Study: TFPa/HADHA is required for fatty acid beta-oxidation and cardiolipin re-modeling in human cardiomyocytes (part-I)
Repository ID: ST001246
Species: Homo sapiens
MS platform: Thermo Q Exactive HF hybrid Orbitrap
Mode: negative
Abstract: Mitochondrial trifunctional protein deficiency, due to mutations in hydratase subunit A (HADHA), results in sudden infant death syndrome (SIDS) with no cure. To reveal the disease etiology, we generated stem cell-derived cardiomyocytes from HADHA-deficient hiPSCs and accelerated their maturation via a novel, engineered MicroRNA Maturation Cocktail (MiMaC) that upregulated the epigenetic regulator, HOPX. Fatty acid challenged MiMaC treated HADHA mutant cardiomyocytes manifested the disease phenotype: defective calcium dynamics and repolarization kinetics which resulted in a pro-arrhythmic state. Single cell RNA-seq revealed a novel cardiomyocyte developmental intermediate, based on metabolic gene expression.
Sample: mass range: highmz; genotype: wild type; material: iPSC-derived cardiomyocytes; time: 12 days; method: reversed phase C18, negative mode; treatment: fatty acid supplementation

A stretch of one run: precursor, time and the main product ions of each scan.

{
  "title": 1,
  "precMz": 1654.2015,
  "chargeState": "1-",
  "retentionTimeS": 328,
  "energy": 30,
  "mz": [149.1352, 281.2488, 282.2513, 283.2668, 304.2318, 711.1630, 770.5856, 771.5682, 795.5770],
  "y": [245, 1000, 278, 334, 624, 450, 324, 254, 339]
}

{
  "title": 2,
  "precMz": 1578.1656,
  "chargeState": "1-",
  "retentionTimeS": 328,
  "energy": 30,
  "mz": [74.5753, 77.2912, 255.2327, 281.2489, 304.2483, 331.2654, 366.1380, 396.1935, 711.2948, 744.5617, 792.5535, 818.2325, 943.8488, 1233.3590, 1326.8129],
  "y": [107, 102, 198, 1000, 548, 498, 103, 109, 139, 231, 377, 122, 98, 124, 124]
}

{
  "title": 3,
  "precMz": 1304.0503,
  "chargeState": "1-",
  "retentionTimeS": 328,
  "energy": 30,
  "mz": [188.8584, 281.2460, 304.2362, 305.2479, 308.8902, 394.7140, 421.2057, 516.8738, 766.5361, 795.4196],
  "y": [189, 207, 722, 1000, 204, 156, 165, 177, 835, 183]
}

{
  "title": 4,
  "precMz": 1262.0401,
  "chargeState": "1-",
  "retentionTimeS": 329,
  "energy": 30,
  "mz": [140.9792, 279.2335, 304.2457, 305.2486, 322.8409, 436.2812, 713.9496, 724.5275],
  "y": [58, 273, 398, 1000, 63, 78, 75, 359]
}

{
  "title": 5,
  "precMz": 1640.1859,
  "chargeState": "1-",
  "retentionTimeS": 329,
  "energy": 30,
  "mz": [96.9777, 139.5136, 281.2475, 303.2313, 304.2253, 304.2588, 653.5587, 711.1461, 770.5851, 925.1644, 1007.7380, 1446.4629],
  "y": [324, 350, 546, 559, 484, 1000, 361, 429, 399, 375, 388, 420]
}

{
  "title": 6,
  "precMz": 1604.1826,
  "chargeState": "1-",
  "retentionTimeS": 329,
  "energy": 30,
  "mz": [81.3647, 110.3368, 156.3485, 163.1483, 174.4937, 255.2322, 281.2492, 295.4477, 304.2453, 477.7182, 713.6749, 724.8365, 744.5569, 770.5684, 1520.2087],
  "y": [122, 104, 115, 114, 105, 167, 1000, 142, 698, 122, 120, 140, 247, 501, 125]
}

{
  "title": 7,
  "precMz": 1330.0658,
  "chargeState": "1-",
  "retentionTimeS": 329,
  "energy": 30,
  "mz": [281.2493, 304.2423, 331.2644, 444.4381, 581.5471, 691.8115, 711.1519, 783.0103, 792.5629],
  "y": [276, 663, 1000, 136, 183, 142, 189, 181, 284]
}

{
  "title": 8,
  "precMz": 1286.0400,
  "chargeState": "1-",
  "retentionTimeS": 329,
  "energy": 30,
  "mz": [129.1446, 303.2334, 304.2321, 304.2688, 329.2475, 416.3215, 436.2816, 646.4634, 710.9874, 748.5302, 987.7929],
  "y": [168, 290, 675, 248, 301, 192, 164, 183, 274, 1000, 219]
}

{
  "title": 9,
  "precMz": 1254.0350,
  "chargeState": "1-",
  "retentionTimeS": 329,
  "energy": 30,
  "mz": [97.8874, 98.9852, 235.7687, 255.2330, 281.2482, 304.2363, 349.7262, 536.9587, 713.5647, 716.5235, 925.3967, 932.9529, 1151.4240, 1186.5261],
  "y": [68, 69, 72, 842, 1000, 435, 83, 82, 93, 650, 89, 69, 81, 81]
}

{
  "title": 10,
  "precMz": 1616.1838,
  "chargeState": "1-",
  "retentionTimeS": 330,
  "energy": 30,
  "mz": [73.9773, 85.3655, 95.0036, 118.1853, 121.3659, 281.2492, 304.2219, 304.2595, 770.5739],
  "y": [145, 175, 140, 177, 161, 1000, 266, 500, 301]
}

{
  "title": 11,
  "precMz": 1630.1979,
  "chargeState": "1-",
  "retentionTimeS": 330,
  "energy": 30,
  "mz": [71.9918, 105.3312, 281.2487, 304.2497, 713.3342, 770.5660, 908.6011, 1069.1737],
  "y": [83, 87, 1000, 441, 134, 326, 88, 88]
}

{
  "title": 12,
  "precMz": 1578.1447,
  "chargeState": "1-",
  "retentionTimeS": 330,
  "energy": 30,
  "mz": [87.4449, 114.1805, 115.8138, 267.5741, 281.2490, 300.2986, 304.2418, 331.2639, 1295.9202],
  "y": [188, 181, 218, 184, 869, 205, 1000, 856, 261]
}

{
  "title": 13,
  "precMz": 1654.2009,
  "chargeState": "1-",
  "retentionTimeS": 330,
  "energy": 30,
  "mz": [72.7515, 84.2096, 96.8106, 271.7390, 281.2489, 304.2309, 488.0577, 511.0555],
  "y": [208, 207, 211, 217, 253, 1000, 248, 261]
}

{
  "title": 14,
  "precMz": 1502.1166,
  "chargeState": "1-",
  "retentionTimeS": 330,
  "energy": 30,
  "mz": [76.2661, 90.6296, 94.2845, 95.2853, 110.7650, 255.2325, 256.2375, 281.2486, 282.2505, 304.2662, 363.7110, 711.0937, 716.5267, 717.5315],
  "y": [61, 78, 72, 68, 66, 690, 145, 1000, 148, 141, 76, 99, 340, 294]
}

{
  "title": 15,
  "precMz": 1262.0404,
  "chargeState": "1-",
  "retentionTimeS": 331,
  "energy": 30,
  "mz": [304.2535, 305.2493, 683.5777, 711.0386, 724.5289, 1105.7155, 1189.6512, 1255.2773],
  "y": [503, 1000, 134, 174, 204, 149, 125, 128]
}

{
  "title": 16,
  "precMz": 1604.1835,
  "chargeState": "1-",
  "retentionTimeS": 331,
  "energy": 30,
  "mz": [70.9020, 159.1392, 200.5048, 255.3958, 281.2477, 304.2252, 304.2651, 712.3989, 744.5464, 770.5596],
  "y": [404, 394, 411, 413, 871, 890, 1000, 579, 737, 515]
}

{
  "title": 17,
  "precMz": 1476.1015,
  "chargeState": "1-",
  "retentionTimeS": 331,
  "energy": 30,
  "mz": [132.9948, 135.8501, 161.7987, 255.2331, 281.2494, 304.2519, 315.9519, 349.0184, 416.1099, 503.4501, 525.8323, 535.3598, 712.6791, 716.5227],
  "y": [66, 73, 82, 607, 1000, 397, 78, 68, 84, 79, 80, 83, 86, 483]
}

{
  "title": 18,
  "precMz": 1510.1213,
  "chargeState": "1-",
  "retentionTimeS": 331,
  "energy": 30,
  "mz": [108.9138, 117.8892, 255.2345, 281.2486, 295.8049, 304.2661, 305.2484, 483.6815, 711.1198, 716.5242, 1038.3809],
  "y": [159, 129, 214, 744, 167, 323, 1000, 162, 240, 292, 195]
}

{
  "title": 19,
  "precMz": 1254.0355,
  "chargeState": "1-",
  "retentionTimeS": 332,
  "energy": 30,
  "mz": [109.9239, 255.2337, 281.2486, 304.2463, 379.8148, 540.6949, 710.9767, 712.5865, 716.5231, 774.0370, 1114.6396],
  "y": [60, 397, 1000, 279, 59, 55, 94, 59, 376, 58, 73]
}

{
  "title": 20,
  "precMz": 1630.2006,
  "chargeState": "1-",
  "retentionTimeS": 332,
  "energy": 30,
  "mz": [75.7815, 95.9016, 102.9024, 106.3612, 106.8834, 148.7367, 231.8795, 235.7829, 279.2326, 280.2357, 283.2647, 304.2294, 304.2702, 497.3619, 712.9897, 713.8976, 770.5700, 771.5706],
  "y": [81, 90, 87, 93, 86, 92, 112, 91, 1000, 159, 127, 309, 198, 114, 180, 119, 166, 393]
}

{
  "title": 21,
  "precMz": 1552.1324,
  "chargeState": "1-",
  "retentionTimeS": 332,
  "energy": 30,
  "mz": [77.4367, 84.1725, 84.6620, 102.2580, 149.5565, 176.0114, 283.2647, 303.2325, 304.2449, 427.8607, 562.3815, 606.1985, 766.5411, 767.5497],
  "y": [106, 88, 85, 106, 115, 94, 584, 1000, 599, 105, 113, 123, 202, 215]
}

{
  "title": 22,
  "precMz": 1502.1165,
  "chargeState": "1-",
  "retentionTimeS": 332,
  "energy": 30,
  "mz": [255.2327, 281.2486, 304.2444, 716.5248],
  "y": [391, 1000, 121, 345]
}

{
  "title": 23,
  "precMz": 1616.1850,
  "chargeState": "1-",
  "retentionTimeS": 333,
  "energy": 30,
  "mz": [80.2806, 87.2991, 102.2407, 128.0349, 268.3557, 279.2332, 304.2351, 370.7111, 390.6863, 596.4604, 712.5366, 764.6471],
  "y": [207, 231, 197, 194, 216, 506, 1000, 219, 206, 231, 325, 246]
}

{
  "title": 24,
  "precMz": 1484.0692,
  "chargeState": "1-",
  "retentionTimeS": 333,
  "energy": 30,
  "mz": [255.2338, 281.2474, 283.2638, 303.2320, 304.2298, 304.2694, 711.2028, 716.5240, 1018.4890],
  "y": [271, 1000, 242, 642, 430, 261, 219, 261, 146]
}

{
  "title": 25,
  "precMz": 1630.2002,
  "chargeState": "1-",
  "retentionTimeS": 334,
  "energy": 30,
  "mz": [142.2972, 160.7575, 183.5280, 279.2324, 304.2485, 377.4900, 502.1456, 786.9647],
  "y": [176, 177, 157, 374, 1000, 147, 174, 182]
}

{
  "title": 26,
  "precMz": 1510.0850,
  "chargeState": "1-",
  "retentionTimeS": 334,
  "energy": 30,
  "mz": [80.5880, 81.5486, 93.0485, 110.9196, 212.6890, 281.2490, 283.2641, 303.2330, 304.2505, 344.6711, 388.5002, 615.5931, 742.5379, 766.5419],
  "y": [105, 102, 98, 105, 132, 1000, 227, 452, 537, 118, 103, 105, 212, 188]
}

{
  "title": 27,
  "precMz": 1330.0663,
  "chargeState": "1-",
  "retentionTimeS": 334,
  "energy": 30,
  "mz": [142.9146, 216.9156, 283.2646, 303.2336, 304.2578, 713.1899, 713.3217, 766.5316, 876.3674, 938.8970, 1197.7094, 1250.4120],
  "y": [159, 194, 827, 1000, 875, 304, 225, 838, 166, 193, 198, 197]
}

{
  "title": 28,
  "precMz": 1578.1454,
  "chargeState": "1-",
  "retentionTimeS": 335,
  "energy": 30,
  "mz": [94.5472, 114.5601, 130.4016, 130.8929, 175.1715, 283.2633, 303.2323, 304.2370, 329.2460, 711.1852, 766.5301],
  "y": [211, 164, 169, 191, 189, 273, 383, 1000, 192, 255, 296]
}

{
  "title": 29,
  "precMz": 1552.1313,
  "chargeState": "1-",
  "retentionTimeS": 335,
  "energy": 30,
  "mz": [140.0110, 259.2432, 283.2647, 303.2331, 304.2314, 480.3069, 766.5410],
  "y": [48, 90, 537, 1000, 91, 48, 541]
}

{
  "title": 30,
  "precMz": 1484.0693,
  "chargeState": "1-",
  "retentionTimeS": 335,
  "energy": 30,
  "mz": [281.2491, 283.2652, 303.2326, 304.2579, 676.1169, 712.4521, 713.0270, 716.5235, 766.5370, 844.8422],
  "y": [579, 648, 1000, 700, 156, 152, 196, 174, 950, 143]
}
